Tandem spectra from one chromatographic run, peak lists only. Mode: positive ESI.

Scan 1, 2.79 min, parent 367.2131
{"x": [157.0023, 176.0842, 225.1103, 236.0994, 236.9994, 263.8246, 277.1034, 279.1049, 300.0880, 320.7968, 321.3246, 321.3710, 321.7315, 323.2362, 331.9722, 336.2141, 339.2244, 359.2447, 364.1884, 365.0626, 365.1345, 365.2033],
 "I": [867, 525, 776, 867, 1005, 867, 845, 936, 867, 388, 502, 434, 388, 662, 479, 731, 913, 616, 867, 822, 10000, 1165]}

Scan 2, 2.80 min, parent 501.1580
{"x": [126.0650, 159.0743, 185.0787, 209.8239, 264.0836, 283.1500, 283.2404, 287.1900, 293.0896, 309.2004, 318.9177, 320.9648, 333.1850, 337.1056, 343.1107, 347.1226, 360.1096, 387.0497, 492.9569, 498.7585, 499.1336, 501.1563],
 "I": [1309, 1395, 1163, 1774, 1337, 1221, 1221, 1395, 1105, 1163, 1221, 1133, 1250, 1454, 1279, 1105, 1541, 1483, 1105, 1309, 1279, 10000]}

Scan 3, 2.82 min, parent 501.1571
{"x": [107.0075, 115.0684, 163.0348, 167.0672, 181.0447, 185.0804, 207.0652, 210.0849, 225.0659, 231.0714, 243.0093, 248.7801, 261.1163, 330.1908, 359.1433, 369.1244, 374.1393, 381.8593, 400.2109, 491.2217, 498.7541, 501.1570],
 "I": [795, 795, 998, 1091, 832, 1091, 832, 906, 832, 1127, 795, 887, 1053, 795, 869, 814, 924, 924, 924, 924, 850, 10000]}

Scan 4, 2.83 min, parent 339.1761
{"x": [110.9741, 119.0369, 125.1371, 163.0730, 183.0050, 189.0312, 200.0682, 210.8428, 222.7904, 232.0224, 232.1316, 260.1010, 269.7449, 275.2151, 278.2049, 291.0413, 296.1158, 298.9792, 317.1111, 322.0962, 330.6648, 337.1041],
 "I": [1267, 1541, 1713, 1610, 1267, 1610, 1370, 1644, 1404, 1370, 1506, 1370, 2295, 1404, 1199, 1918, 1370, 1541, 1233, 1472, 1918, 10000]}

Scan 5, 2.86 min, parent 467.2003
{"x": [163.0116, 176.0920, 188.0715, 188.9597, 213.0882, 251.1271, 279.1147, 279.8301, 283.1259, 291.2207, 305.1185, 307.1697, 308.0552, 318.0646, 334.0968, 339.1985, 344.1136, 444.2048, 446.1618, 450.2322, 456.7170, 458.0962],
 "I": [5000, 7729, 7271, 5605, 6968, 5303, 5757, 2576, 6060, 5454, 7271, 6060, 3484, 5303, 2122, 5757, 5000, 2727, 5908, 10000, 5908, 5151]}

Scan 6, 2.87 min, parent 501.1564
{"x": [110.9802, 161.0608, 185.0756, 236.1513, 236.9533, 241.1465, 280.0766, 281.1368, 283.1528, 284.1517, 313.1719, 317.0822, 342.0270, 343.1138, 369.0970, 374.1001, 380.0405, 429.9081, 488.4456, 498.1593, 499.2079, 501.1542],
 "I": [485, 562, 551, 584, 474, 551, 595, 562, 540, 518, 540, 518, 496, 485, 496, 496, 485, 595, 717, 760, 573, 10000]}

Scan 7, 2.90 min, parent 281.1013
{"x": [87.9491, 98.9758, 114.1159, 120.0836, 123.0396, 124.0151, 147.0475, 156.1456, 168.0642, 182.0583, 211.0508, 223.0549, 224.0606, 232.0616, 232.9296, 235.1494, 238.0609, 241.0027, 259.0522, 263.0866, 265.1567, 268.0703],
 "I": [4514, 3452, 4160, 4514, 4160, 3894, 4868, 3716, 3716, 3716, 4070, 6016, 3716, 4690, 3716, 5576, 4336, 3540, 3716, 10000, 3716, 4956]}

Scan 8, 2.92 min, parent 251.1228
{"x": [111.0809, 115.9539, 117.0689, 130.9860, 140.0630, 178.0840, 179.1054, 181.1758, 186.0519, 193.0862, 193.9695, 193.9917, 199.1420, 207.0536, 210.0803, 227.0017, 227.9534, 235.1005, 249.0751, 249.0982, 251.1246],
 "I": [1272, 1615, 1959, 1168, 1306, 1993, 1890, 997, 1719, 1409, 1512, 653, 790, 515, 1203, 1272, 1649, 2544, 997, 1615, 10000]}

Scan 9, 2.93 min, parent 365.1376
{"x": [123.0417, 125.0412, 132.1114, 155.0705, 168.0719, 172.1135, 183.0883, 185.1327, 228.0105, 237.1343, 253.0551, 275.7997, 289.0580, 289.1122, 311.0403, 312.1540, 321.6852, 323.1076, 347.1334, 351.1238, 354.1551, 365.1339],
 "I": [709, 1082, 833, 1011, 833, 886, 656, 780, 958, 798, 620, 603, 727, 638, 692, 620, 709, 709, 833, 815, 656, 10000]}

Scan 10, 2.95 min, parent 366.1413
{"x": [198.1497, 208.1076, 213.0563, 233.0388, 233.9756, 244.9177, 248.0488, 252.9884, 253.1214, 257.3090, 267.2658, 268.1646, 275.1355, 290.1011, 319.1057, 339.9506, 349.0419, 349.1906, 352.9124, 361.6820, 364.2150, 366.1400],
 "I": [1907, 2465, 1860, 1582, 1488, 2743, 1582, 1675, 2743, 1442, 1860, 1954, 2139, 1767, 1349, 2279, 1395, 1954, 1814, 2139, 1721, 10000]}

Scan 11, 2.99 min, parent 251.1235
{"x": [77.9192, 90.8661, 102.8707, 107.0507, 130.0674, 149.0965, 163.0729, 171.0942, 177.1451, 193.0034, 195.0995, 199.0644, 199.1009, 201.8287, 227.0918, 235.0548, 235.1281, 240.9997, 248.2560, 249.1094, 249.1480, 251.1234],
 "I": [665, 568, 623, 762, 637, 582, 596, 554, 748, 651, 568, 762, 609, 817, 568, 596, 706, 582, 554, 1163, 582, 10000]}

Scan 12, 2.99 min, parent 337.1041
{"x": [113.0638, 167.0029, 222.1431, 222.2647, 223.0904, 239.0416, 239.1740, 258.8633, 264.9479, 277.2130, 282.1427, 285.1730, 291.0310, 298.0093, 325.8469, 335.1496, 335.2079, 337.1061],
 "I": [1646, 1559, 1602, 1125, 1775, 1602, 1342, 1688, 1385, 1212, 1428, 1818, 1255, 1862, 1818, 823, 1515, 10000]}

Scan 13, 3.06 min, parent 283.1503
{"x": [123.0309, 130.0811, 151.0106, 156.8629, 165.0948, 174.8638, 180.1060, 181.0582, 227.0650, 228.1972, 236.0845, 237.9906, 243.2298, 247.1223, 251.0819, 263.1308, 264.1420, 265.1462, 268.0674, 268.1717, 281.1328, 283.1492],
 "I": [2312, 1827, 1990, 2151, 2043, 2366, 2151, 1720, 2634, 3440, 2043, 3118, 2205, 1936, 2473, 2097, 2097, 2581, 2795, 1666, 1720, 10000]}

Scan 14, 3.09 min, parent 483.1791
{"x": [151.0400, 155.1154, 181.0462, 181.1573, 182.0505, 199.0534, 213.1120, 217.0526, 231.0684, 243.2299, 254.1014, 264.0645, 283.1473, 297.1205, 298.0681, 316.1303, 350.1331, 414.1473, 431.2515, 451.1843, 480.2513, 483.1811],
 "I": [1807, 2026, 2202, 1630, 1718, 1982, 1982, 2600, 1674, 1674, 1807, 2114, 2114, 1674, 1718, 1982, 1674, 1938, 2246, 1851, 1895, 10000]}

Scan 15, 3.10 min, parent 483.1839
{"x": [97.9805, 122.0351, 139.0148, 151.0352, 152.8138, 153.0526, 158.9945, 166.0734, 171.0997, 176.1165, 181.0474, 231.0476, 251.0807, 264.1035, 301.0861, 303.2277, 343.1025, 402.1371, 414.1355, 429.2371, 439.6624, 483.1847],
 "I": [978, 937, 1080, 1059, 998, 1141, 917, 1141, 1080, 978, 2159, 917, 1262, 1059, 998, 1181, 1059, 1161, 1181, 978, 957, 10000]}

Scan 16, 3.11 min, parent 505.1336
{"x": [98.9483, 127.0369, 145.0130, 203.0780, 231.0718, 237.1104, 237.9970, 255.0226, 265.1493, 266.1452, 290.9569, 296.1300, 341.1343, 344.1517, 349.1731, 365.0256, 390.0595, 401.0840, 414.9662, 437.1910, 437.2243, 505.1301],
 "I": [2622, 2788, 3442, 1858, 2021, 2458, 1858, 2350, 2405, 2131, 1913, 1803, 2186, 1913, 2350, 1913, 2076, 1803, 2076, 1858, 2131, 10000]}

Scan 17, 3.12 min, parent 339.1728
{"x": [133.0789, 149.0482, 181.0450, 200.0714, 211.1323, 216.9443, 223.1682, 226.1035, 241.1300, 262.1824, 264.0097, 269.0691, 272.0023, 282.0763, 289.1637, 310.1676, 311.0972, 323.1620, 325.2263, 329.2805, 337.1047, 337.1841],
 "I": [2273, 2273, 1111, 2627, 2878, 2070, 1515, 2122, 1566, 2172, 2122, 1919, 1212, 2122, 2020, 1818, 2222, 2474, 1212, 657, 10000, 2070]}

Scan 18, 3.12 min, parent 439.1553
{"x": [80.0366, 136.0295, 159.0143, 178.8955, 196.0267, 225.0991, 242.0891, 248.1530, 267.1593, 285.1030, 286.1727, 311.0902, 321.7967, 357.3469, 386.0798, 386.1228, 394.1466, 397.3816, 403.0916, 430.6898, 437.2416, 437.3991],
 "I": [2349, 3020, 2954, 1812, 2617, 2954, 2349, 2483, 2147, 2483, 3289, 3154, 2954, 2820, 2147, 1879, 2214, 2416, 1744, 2147, 10000, 1879]}

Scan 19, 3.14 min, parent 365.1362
{"x": [95.9831, 147.1177, 150.0655, 172.8117, 187.0716, 191.0331, 194.0391, 204.0661, 213.0568, 215.8374, 234.1162, 235.1161, 236.0020, 243.1057, 253.0808, 269.2451, 309.2496, 335.9922, 341.1744, 351.0647, 355.0926, 365.1335],
 "I": [1381, 1146, 938, 547, 1381, 886, 1068, 312, 911, 469, 1224, 859, 443, 911, 1120, 989, 989, 859, 599, 1328, 417, 10000]}

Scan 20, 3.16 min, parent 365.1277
{"x": [96.9565, 111.0768, 134.0977, 138.8878, 139.9901, 163.1084, 171.1488, 213.0507, 226.1000, 234.1392, 251.1179, 301.1165, 317.1782, 324.9958, 326.1738, 330.0242, 334.2574, 337.1237, 338.1147, 339.0487, 345.3742, 363.1069],
 "I": [6557, 7540, 7213, 10000, 6718, 6718, 7373, 6230, 8195, 9345, 6557, 6885, 6885, 7701, 6394, 6718, 6394, 8523, 7868, 6230, 7046, 7213]}

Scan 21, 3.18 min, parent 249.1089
{"x": [117.0711, 131.0475, 140.9242, 142.1413, 145.0654, 147.0893, 155.9790, 167.0748, 172.9764, 174.9663, 185.0406, 187.0741, 195.0966, 199.7698, 203.0748, 204.0858, 207.0994, 215.8868, 231.0954, 231.1230, 234.0884, 249.1104],
 "I": [5000, 2842, 3977, 5796, 5000, 5566, 3523, 3408, 5112, 3408, 4431, 3977, 4773, 3865, 3408, 4658, 3181, 4658, 5908, 2954, 3865, 10000]}

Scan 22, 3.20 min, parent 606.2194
{"x": [220.9995, 307.1449, 319.1203, 325.1530, 336.9046, 337.1275, 337.1554, 353.1746, 361.1565, 365.1346, 367.1481, 390.1768, 398.1350, 515.1961, 522.7001, 524.6267, 544.1622, 546.1745, 572.8052, 602.9255, 603.2021, 606.2183],
 "I": [2168, 2512, 2267, 2415, 2168, 2365, 2069, 2365, 2168, 6507, 2906, 2267, 2365, 2118, 2415, 2315, 2415, 2168, 2069, 2365, 3893, 10000]}

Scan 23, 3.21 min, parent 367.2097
{"x": [117.1336, 127.0367, 141.8875, 195.0355, 202.1286, 213.0537, 229.0456, 231.0502, 233.0695, 234.1173, 251.0865, 251.1180, 275.1623, 281.0638, 296.7463, 297.0035, 308.7665, 315.9814, 318.7897, 349.1687, 349.2022, 365.1336],
 "I": [1088, 1481, 1027, 1389, 1027, 1571, 1208, 1118, 1238, 1329, 997, 967, 1027, 1420, 1571, 1208, 1722, 1057, 1027, 1541, 1631, 10000]}

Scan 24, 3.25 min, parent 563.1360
{"x": [104.0815, 110.9427, 167.0673, 213.0073, 219.9829, 227.0830, 250.1130, 289.0821, 305.1366, 311.1179, 335.1461, 384.1342, 415.0873, 440.2087, 447.2271, 467.1730, 486.2278, 494.2040, 507.2042, 533.9499, 561.3309, 563.1375],
 "I": [4131, 3115, 2827, 2827, 2898, 2827, 2971, 3840, 8477, 2827, 3406, 3333, 3262, 3406, 3550, 3840, 5000, 3115, 3623, 3550, 3550, 10000]}

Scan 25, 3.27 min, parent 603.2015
{"x": [151.0839, 157.0724, 167.0673, 205.0824, 206.9879, 249.1005, 260.0240, 291.0957, 341.0861, 363.1452, 366.1478, 366.9824, 374.1394, 387.1869, 394.2172, 421.0575, 428.1363, 511.1565, 514.1578, 515.9240, 520.1779, 603.2046],
 "I": [2000, 2048, 2488, 2830, 2146, 2146, 1902, 1902, 2683, 2146, 2830, 2390, 2195, 2439, 2195, 1951, 1951, 2048, 2976, 2439, 2146, 10000]}

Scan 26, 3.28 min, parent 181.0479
{"x": [95.0494, 103.0546, 108.0209, 112.9919, 114.9638, 116.0633, 121.0300, 138.0237, 141.9622, 145.0991, 145.9275, 147.0862, 161.0561, 173.1441, 179.0657, 181.0481],
 "I": [1471, 2354, 2412, 2059, 2294, 2294, 2412, 2354, 3235, 3352, 2118, 3059, 2529, 1177, 2588, 10000]}

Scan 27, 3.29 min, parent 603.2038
{"x": [95.0513, 98.9778, 173.1336, 206.1011, 227.8874, 269.1339, 291.1330, 297.1270, 337.1093, 355.8504, 356.2297, 397.1072, 411.1994, 414.2401, 443.1575, 484.2064, 524.7727, 527.1097, 557.1510, 589.2465, 598.6033, 603.1960],
 "I": [1407, 1407, 1377, 1437, 1497, 1647, 1407, 1437, 2275, 1407, 1348, 1467, 1467, 1737, 1737, 1616, 1527, 1377, 1348, 1527, 1348, 10000]}

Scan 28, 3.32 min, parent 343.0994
{"x": [105.0308, 105.0503, 111.0747, 115.0427, 125.0280, 132.0566, 137.0606, 141.0070, 145.0991, 164.0733, 165.0871, 172.0484, 181.0469, 182.0506, 199.0588, 237.0150, 237.1039, 241.1821, 253.1756, 325.0973, 326.0878, 341.1979],
 "I": [2690, 3047, 2539, 2690, 2742, 2639, 3960, 2742, 2842, 4265, 2437, 3452, 10000, 2539, 4011, 2539, 2944, 2793, 2690, 5840, 2539, 2437]}

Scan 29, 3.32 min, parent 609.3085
{"x": [153.0474, 155.0657, 183.0319, 206.0211, 249.1444, 265.1388, 267.1445, 310.0164, 325.1970, 335.1934, 339.1845, 347.1485, 351.2174, 353.1950, 364.4054, 365.1324, 366.1378, 558.6978, 559.4790, 569.2524, 606.2274, 609.3029],
 "I": [2229, 2629, 2686, 2800, 2742, 2629, 2571, 2629, 4629, 3142, 2629, 2742, 2343, 2800, 2515, 3142, 2686, 3887, 2971, 2400, 3999, 10000]}

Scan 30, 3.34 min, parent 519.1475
{"x": [133.0626, 197.9034, 223.0934, 249.1003, 273.9980, 289.0108, 295.1917, 296.1328, 297.1166, 307.1213, 307.1458, 336.1487, 365.1352, 387.0652, 402.1243, 439.1233, 452.8255, 483.2957, 517.1450, 517.2808, 517.6204, 519.1503],
 "I": [1218, 1154, 1122, 1410, 1443, 1250, 1154, 1475, 1218, 1122, 1122, 1315, 1731, 1186, 1282, 1603, 1186, 1250, 1186, 1410, 1346, 10000]}

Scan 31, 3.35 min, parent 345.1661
{"x": [105.0350, 107.0425, 108.0211, 115.0448, 124.0528, 125.0212, 135.0838, 137.0607, 138.0295, 142.9278, 151.0771, 163.0759, 181.0489, 182.0409, 182.2222, 199.0531, 201.0603, 207.0680, 263.1238, 268.0997, 325.0945, 327.0912],
 "I": [2744, 1372, 1289, 1344, 1372, 1232, 1261, 1344, 1400, 1289, 1261, 2942, 10000, 2185, 1569, 1428, 1289, 1428, 1289, 1261, 2380, 1289]}

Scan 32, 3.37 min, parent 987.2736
{"x": [139.0356, 142.9968, 162.0248, 225.1523, 257.0252, 411.1830, 440.6929, 447.9004, 451.0695, 462.1186, 473.1975, 476.1246, 479.2349, 505.1297, 506.1385, 520.1457, 571.0391, 595.1603, 623.1544, 845.1500, 884.6763, 938.7711],
 "I": [2472, 2416, 2079, 1967, 2191, 2529, 2303, 2642, 2023, 2472, 3484, 2979, 3428, 10000, 4326, 2416, 2023, 2079, 2472, 3091, 2247, 2023]}

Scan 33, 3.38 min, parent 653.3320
{"x": [164.9924, 182.0583, 245.1018, 252.1062, 264.1255, 269.0783, 307.1527, 339.1766, 341.1814, 351.1836, 353.1932, 367.1839, 367.2116, 369.2160, 460.1397, 498.4338, 558.9327, 560.1475, 567.2784, 575.6954, 651.3854, 653.3337],
 "I": [1660, 1625, 1697, 1481, 1335, 1407, 1300, 1660, 2021, 1516, 1481, 1625, 1553, 1516, 1335, 2021, 2418, 1553, 1660, 1805, 1625, 10000]}

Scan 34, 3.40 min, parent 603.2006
{"x": [95.0919, 103.0524, 161.1013, 173.0470, 175.1242, 242.1473, 249.1159, 291.1327, 304.1288, 305.1466, 317.1391, 319.0987, 337.1017, 359.1317, 379.1605, 397.1663, 425.1305, 491.2345, 492.7620, 517.5341, 599.5430, 603.2033],
 "I": [1858, 1814, 2389, 1770, 2168, 1593, 2212, 1903, 1726, 1637, 1681, 1504, 2124, 1681, 2035, 1726, 1593, 1903, 1903, 2080, 1726, 10000]}

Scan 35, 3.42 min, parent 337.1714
{"x": [129.1678, 135.0491, 137.1319, 179.1109, 204.1172, 207.1053, 215.0601, 223.1232, 229.0517, 238.0482, 244.0716, 252.0494, 261.1517, 266.1773, 279.0787, 284.2831, 289.0583, 297.1065, 315.0622, 335.1483, 335.1797, 337.1712],
 "I": [7723, 5440, 8596, 5614, 7897, 5614, 7542, 7193, 5964, 8946, 9126, 9825, 6668, 7193, 6319, 6494, 7368, 8072, 7542, 10000, 8946, 8247]}

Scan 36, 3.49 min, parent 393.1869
{"x": [112.8860, 133.1016, 147.0764, 148.0968, 167.0656, 229.0817, 253.0994, 294.2416, 295.1334, 301.0854, 310.0898, 314.1794, 320.1984, 322.1066, 328.0962, 342.1013, 374.7167, 375.1715, 375.2062, 391.1443, 391.2112, 393.1868],
 "I": [885, 818, 1084, 1129, 1084, 952, 974, 885, 1261, 840, 1350, 1062, 1017, 885, 1194, 840, 1217, 840, 1062, 863, 1172, 10000]}

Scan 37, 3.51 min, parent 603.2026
{"x": [167.0723, 177.0260, 205.0823, 253.1249, 266.1058, 267.1485, 273.0270, 293.1026, 305.7452, 331.1064, 337.1056, 339.1515, 361.1149, 367.1347, 439.1526, 514.2343, 519.1597, 519.6648, 570.3309, 587.0261, 600.6747, 603.2023],
 "I": [702, 1119, 987, 892, 1063, 816, 740, 911, 1006, 759, 721, 797, 892, 835, 873, 816, 854, 1215, 721, 835, 778, 10000]}

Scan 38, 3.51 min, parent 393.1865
{"x": [144.0723, 149.0163, 167.0720, 191.1277, 192.0775, 245.0022, 261.8340, 264.1321, 265.1391, 267.1685, 299.8849, 323.1794, 340.0574, 345.1229, 354.1890, 359.0829, 360.2115, 371.0388, 381.9448, 383.1399, 391.2115, 393.1858],
 "I": [1508, 926, 1190, 900, 1323, 1190, 1085, 1164, 1058, 1058, 1031, 1031, 979, 1376, 1085, 1270, 1138, 873, 1031, 979, 1561, 10000]}

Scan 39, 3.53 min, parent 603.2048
{"x": [116.0676, 119.0478, 122.0283, 133.0580, 151.0398, 173.0628, 197.0842, 202.0664, 204.0404, 205.0864, 251.0676, 360.3324, 441.1528, 488.9745, 516.1273, 519.1698, 555.1561, 561.1468, 566.2409, 600.6893, 601.6967, 603.2037],
 "I": [459, 439, 459, 449, 1098, 579, 479, 479, 469, 609, 529, 479, 599, 439, 499, 499, 739, 449, 459, 699, 629, 10000]}

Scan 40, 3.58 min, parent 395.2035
{"x": [125.0860, 133.1179, 181.0475, 191.0701, 191.1499, 209.1211, 211.0858, 211.1263, 241.0803, 243.0560, 251.1246, 294.0953, 320.1277, 321.1398, 323.1511, 334.0941, 334.8658, 354.4104, 357.2526, 376.2369, 393.1841, 395.2034],
 "I": [661, 991, 765, 643, 1235, 1582, 678, 678, 643, 643, 817, 922, 731, 817, 887, 870, 852, 817, 905, 713, 2087, 10000]}

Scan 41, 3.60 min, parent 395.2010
{"x": [108.0831, 159.1022, 167.1422, 205.0542, 209.1098, 212.0907, 223.0909, 239.1068, 252.1131, 259.0689, 271.0644, 283.1672, 299.1174, 309.1030, 333.1674, 348.0732, 360.1480, 377.2520, 380.1932, 385.1302, 393.1704, 395.2029],
 "I": [1671, 1307, 1671, 1246, 1550, 1033, 1428, 1155, 1459, 1033, 1033, 1338, 1185, 1642, 1398, 1671, 1459, 1185, 1155, 1367, 2371, 10000]}

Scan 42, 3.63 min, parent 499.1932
{"x": [108.0499, 119.9878, 127.0750, 144.0438, 167.0673, 169.0515, 173.0656, 181.0528, 183.0697, 207.0481, 209.0750, 217.1024, 265.1036, 343.0740, 366.1479, 375.7234, 381.1208, 479.2484, 496.1745, 497.1656, 497.2624, 499.1939],
 "I": [2102, 2871, 2102, 3025, 2000, 1948, 1897, 2358, 2102, 1948, 1743, 1743, 1743, 1948, 1794, 2153, 2307, 1846, 3076, 3333, 2256, 10000]}

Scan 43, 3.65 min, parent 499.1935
{"x": [97.0684, 178.0603, 182.0531, 209.1153, 237.1561, 253.9078, 266.1903, 269.1144, 272.1596, 297.1134, 308.1235, 327.1490, 365.1887, 369.1321, 381.0586, 385.1647, 412.1768, 447.2607, 460.1358, 496.6959, 497.1792, 499.1906],
 "I": [3313, 2900, 3076, 2722, 2603, 2485, 2249, 2544, 2603, 2603, 2485, 2781, 2664, 2367, 2959, 2485, 2603, 2307, 2190, 2722, 3906, 10000]}

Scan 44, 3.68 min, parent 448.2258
{"x": [111.0809, 227.0947, 252.0903, 253.1437, 265.1421, 283.0861, 307.1177, 307.1735, 331.1713, 337.1345, 360.1508, 362.0684, 376.1513, 378.0877, 379.0985, 379.8468, 391.2190, 399.0765, 428.1810, 445.2252, 446.3598, 448.2215],
 "I": [3784, 2568, 2771, 2568, 2703, 2634, 2837, 3379, 3108, 3445, 2703, 4460, 2568, 2703, 3379, 3108, 2568, 2771, 2703, 3582, 3379, 10000]}

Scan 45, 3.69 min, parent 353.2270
{"x": [113.0573, 145.0582, 147.0402, 152.0221, 191.1000, 196.0903, 198.0853, 204.8341, 214.1006, 217.0844, 229.0665, 258.0823, 274.1526, 281.7748, 286.8760, 300.9817, 307.1455, 333.1228, 333.1555, 335.2205, 351.2143, 353.2278],
 "I": [1006, 1270, 941, 1182, 1028, 963, 1050, 1050, 1050, 1006, 1292, 1816, 1313, 963, 963, 1094, 1028, 1138, 1510, 1576, 2822, 10000]}

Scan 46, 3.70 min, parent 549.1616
{"x": [115.8938, 163.0727, 174.0066, 270.7687, 291.1259, 307.1525, 315.1855, 322.1744, 327.0801, 337.1235, 339.1841, 351.1797, 361.1637, 363.1068, 365.1324, 381.1201, 386.1843, 401.7409, 462.1397, 522.7269, 547.2350, 549.1624],
 "I": [1990, 1990, 2245, 2296, 2142, 2449, 2142, 2041, 2347, 3113, 2500, 1887, 1837, 1990, 2142, 2654, 2245, 2194, 2551, 1990, 1990, 10000]}

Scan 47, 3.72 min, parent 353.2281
{"x": [111.1146, 181.0419, 199.9105, 216.0945, 220.0920, 222.0660, 237.0854, 242.1474, 265.0904, 267.0876, 273.0763, 281.0938, 293.1911, 310.2021, 311.1528, 319.3941, 324.0494, 335.2261, 341.0932, 341.1189, 351.2093, 353.2282],
 "I": [1992, 1476, 1255, 1919, 1365, 1439, 1660, 2251, 1365, 1808, 1844, 1919, 2067, 1292, 1919, 2103, 1403, 1292, 2030, 1550, 5498, 10000]}

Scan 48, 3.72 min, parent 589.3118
{"x": [135.1023, 137.0549, 155.1004, 209.0806, 233.0786, 277.1766, 306.2116, 325.7715, 327.2100, 343.0922, 348.7708, 377.1906, 409.1796, 421.1389, 448.6674, 451.2640, 551.2844, 569.6987, 578.3191, 578.8296, 579.3163, 580.8312],
 "I": [7420, 8551, 6452, 6777, 10000, 7258, 6452, 6777, 9032, 7420, 7583, 7901, 7420, 7096, 7258, 6933, 6777, 8713, 7420, 9194, 9032, 6615]}

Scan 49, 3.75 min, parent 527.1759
{"x": [125.0614, 141.0520, 153.0524, 162.0199, 175.0666, 177.0552, 181.0496, 182.0502, 185.0789, 196.0154, 199.0588, 225.0928, 289.0822, 297.1272, 325.0926, 330.1150, 343.0881, 404.0788, 414.1634, 498.5099, 524.2690, 525.6031],
 "I": [1891, 2059, 3486, 1975, 1848, 2101, 10000, 3823, 4453, 2185, 3152, 2142, 1975, 1932, 2059, 1932, 2898, 2311, 2437, 2269, 2354, 2395]}

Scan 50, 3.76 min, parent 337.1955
{"x": [121.1023, 151.0399, 151.0864, 161.0586, 184.0729, 193.0865, 217.0584, 230.0742, 233.1122, 249.0377, 253.0902, 261.1647, 264.0353, 269.0557, 295.1577, 296.0577, 303.1313, 317.1325, 335.1171, 335.1561, 335.1751, 337.1981],
 "I": [2596, 3173, 5480, 2693, 3846, 2596, 3846, 7118, 3463, 2693, 3941, 2596, 3846, 5098, 2693, 4327, 2500, 2980, 3173, 2500, 4713, 10000]}

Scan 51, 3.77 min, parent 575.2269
{"x": [131.0435, 134.8784, 141.0831, 161.0187, 177.1193, 179.9956, 202.0444, 215.0345, 221.1157, 223.0229, 226.9487, 229.0464, 233.0753, 296.1373, 343.0824, 363.0435, 364.0518, 365.1340, 365.2202, 366.1362, 411.1200, 457.7238],
 "I": [1208, 1346, 1236, 1263, 1126, 1923, 1703, 1126, 1236, 1181, 1126, 1731, 1236, 1126, 1401, 1154, 1263, 10000, 1154, 2472, 1648, 1208]}

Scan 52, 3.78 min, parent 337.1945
{"x": [114.0908, 174.9722, 230.0657, 241.1427, 243.0784, 243.1218, 257.1060, 267.0491, 271.9930, 275.1698, 289.9194, 295.0662, 298.0414, 299.0524, 302.1824, 311.1785, 316.1205, 321.1620, 326.0889, 335.1399, 335.2128, 337.1931],
 "I": [6615, 7384, 6925, 5998, 7849, 8307, 7074, 9535, 5691, 5539, 7074, 7384, 6153, 6153, 6615, 5846, 8152, 5384, 5998, 8152, 6308, 10000]}

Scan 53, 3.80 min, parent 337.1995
{"x": [105.0342, 125.1596, 143.1044, 159.0520, 163.1064, 171.0842, 178.8584, 179.0075, 221.0830, 233.1218, 235.1196, 245.1399, 249.0413, 251.1219, 258.8672, 263.0115, 274.1767, 277.1409, 311.1888, 313.0595, 335.1832, 337.1982],
 "I": [3779, 2500, 1524, 2925, 2255, 2621, 1950, 2072, 2072, 2437, 2744, 2560, 1768, 1646, 2804, 2560, 2681, 1280, 1890, 2315, 5000, 10000]}

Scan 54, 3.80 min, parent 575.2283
{"x": [123.0532, 125.1262, 161.9974, 178.9968, 209.0409, 233.0792, 249.0508, 257.0451, 265.0977, 283.1205, 301.2003, 312.1023, 365.1378, 365.2337, 366.1307, 367.1128, 367.1967, 381.0439, 446.1301, 511.1126, 529.9709, 552.9649],
 "I": [2332, 1614, 1884, 1838, 2288, 1659, 1838, 1659, 2152, 2242, 1749, 1838, 10000, 2063, 1704, 1659, 1973, 1838, 2018, 2422, 2242, 1793]}

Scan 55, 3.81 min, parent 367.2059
{"x": [111.0413, 118.0640, 163.0629, 180.1087, 186.1038, 188.0093, 195.1024, 201.1283, 209.1096, 235.0642, 269.2615, 291.2928, 294.1772, 309.1671, 317.8702, 321.0328, 350.8559, 365.0823, 365.1338, 365.1911, 365.2209, 367.2086],
 "I": [2752, 2805, 2169, 2116, 2593, 1958, 2011, 3069, 2328, 3121, 2222, 2116, 2011, 2963, 3016, 2222, 2963, 2116, 10000, 5874, 2435, 9314]}

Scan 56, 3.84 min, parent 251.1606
{"x": [108.0892, 136.0688, 144.0891, 185.0273, 191.8246, 193.9642, 206.9307, 206.9708, 207.1054, 209.1095, 231.0987, 233.1487, 249.0810, 249.1166, 249.1508, 251.1602],
 "I": [1392, 1014, 464, 1276, 1160, 870, 1276, 1160, 1130, 1160, 1044, 1130, 1044, 1652, 1246, 10000]}

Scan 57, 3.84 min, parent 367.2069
{"x": [86.0888, 119.0869, 153.0228, 220.1217, 221.1180, 251.1269, 265.1004, 265.1587, 274.1135, 281.3210, 303.0645, 306.7067, 307.1077, 309.1715, 311.1495, 312.1228, 337.0327, 344.3803, 365.1342, 365.1990, 365.2044, 367.2058],
 "I": [1932, 1864, 1492, 1898, 1593, 2712, 1458, 2169, 1423, 1390, 1526, 1627, 1526, 1356, 1593, 1390, 1763, 1797, 9629, 2812, 2000, 10000]}

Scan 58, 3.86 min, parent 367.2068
{"x": [103.0686, 119.1237, 177.0867, 193.0945, 202.9244, 235.1493, 241.0985, 250.1222, 251.1241, 252.1282, 269.1141, 285.0922, 291.1633, 293.1348, 303.1161, 309.1684, 331.1873, 350.1906, 365.1322, 365.1685, 365.1935, 367.2075],
 "I": [1648, 1387, 1445, 1532, 1214, 1792, 1532, 1300, 1359, 1300, 1473, 1359, 1272, 1300, 1445, 2225, 2659, 1589, 7256, 1908, 3843, 10000]}

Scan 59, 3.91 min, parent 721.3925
{"x": [162.0729, 181.0445, 199.0699, 270.0847, 327.0479, 339.1989, 344.1055, 368.2031, 379.1954, 381.0853, 381.1708, 391.2078, 405.1872, 489.1414, 578.3488, 621.3419, 654.7778, 671.1718, 697.1595, 700.6745, 718.8998, 719.4097],
 "I": [4311, 4395, 5345, 4655, 4223, 3966, 3706, 3618, 4912, 4568, 3706, 3618, 3791, 3878, 4051, 3878, 5000, 3706, 3791, 4740, 6983, 10000]}

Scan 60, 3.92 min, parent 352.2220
{"x": [107.0836, 161.0938, 167.1134, 177.0497, 198.9102, 204.1397, 215.1417, 222.1104, 229.9953, 235.0608, 235.1066, 237.2018, 251.1620, 253.1407, 269.0292, 281.0637, 292.2477, 310.0932, 316.1439, 339.9067, 350.1548, 350.2035],
 "I": [5481, 7808, 5615, 6846, 6437, 5341, 6712, 5207, 6437, 6437, 7942, 5889, 6029, 6163, 5067, 7394, 10000, 5341, 5755, 5207, 6303, 6846]}

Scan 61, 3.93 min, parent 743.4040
{"x": [141.0706, 191.0697, 325.1213, 383.2018, 385.1641, 399.0804, 399.1122, 439.2105, 441.2401, 463.2271, 555.5167, 626.1785, 655.3685, 698.5737, 734.9334, 739.2131, 739.3568, 740.2579, 740.4236, 740.7291, 740.9221, 743.4103],
 "I": [3354, 2856, 2671, 2671, 2671, 2671, 3416, 2732, 3230, 2795, 3044, 2546, 2981, 4163, 3726, 4285, 2795, 2856, 3044, 2920, 4409, 10000]}

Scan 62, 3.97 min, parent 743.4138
{"x": [184.0918, 251.1529, 299.0791, 321.1576, 337.1241, 383.1168, 385.1492, 431.2141, 435.2824, 441.1573, 541.8807, 544.1951, 585.7108, 615.2109, 686.7417, 696.2359, 698.2330, 698.5644, 708.2139, 717.3964, 741.2126, 741.3914],
 "I": [6235, 5656, 5945, 6671, 7685, 7249, 6813, 6671, 6088, 6813, 8843, 8117, 6960, 5945, 10000, 6088, 6524, 8557, 6235, 5799, 6235, 6235]}

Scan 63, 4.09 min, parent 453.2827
{"x": [125.0947, 167.0826, 223.1409, 283.0560, 291.1804, 335.1532, 335.2516, 337.1566, 375.6537, 383.2018, 384.4499, 399.1920, 400.9796, 403.2266, 415.2411, 419.2620, 434.2278, 435.2656, 435.3069, 442.1356, 451.2625, 453.2812],
 "I": [3760, 3049, 3049, 3262, 2482, 2482, 3333, 3333, 3474, 2411, 2411, 3689, 3403, 2979, 2482, 2766, 3403, 2554, 3403, 2695, 10000, 6030]}

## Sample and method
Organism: Homo sapiens
Instrument: maXis
Sample: extract: ethanol-water (1:1); clinical group: healthy; material: skin swab; method: electrospray ionization (positive), C18 reverse phase, maXis Impact
Title: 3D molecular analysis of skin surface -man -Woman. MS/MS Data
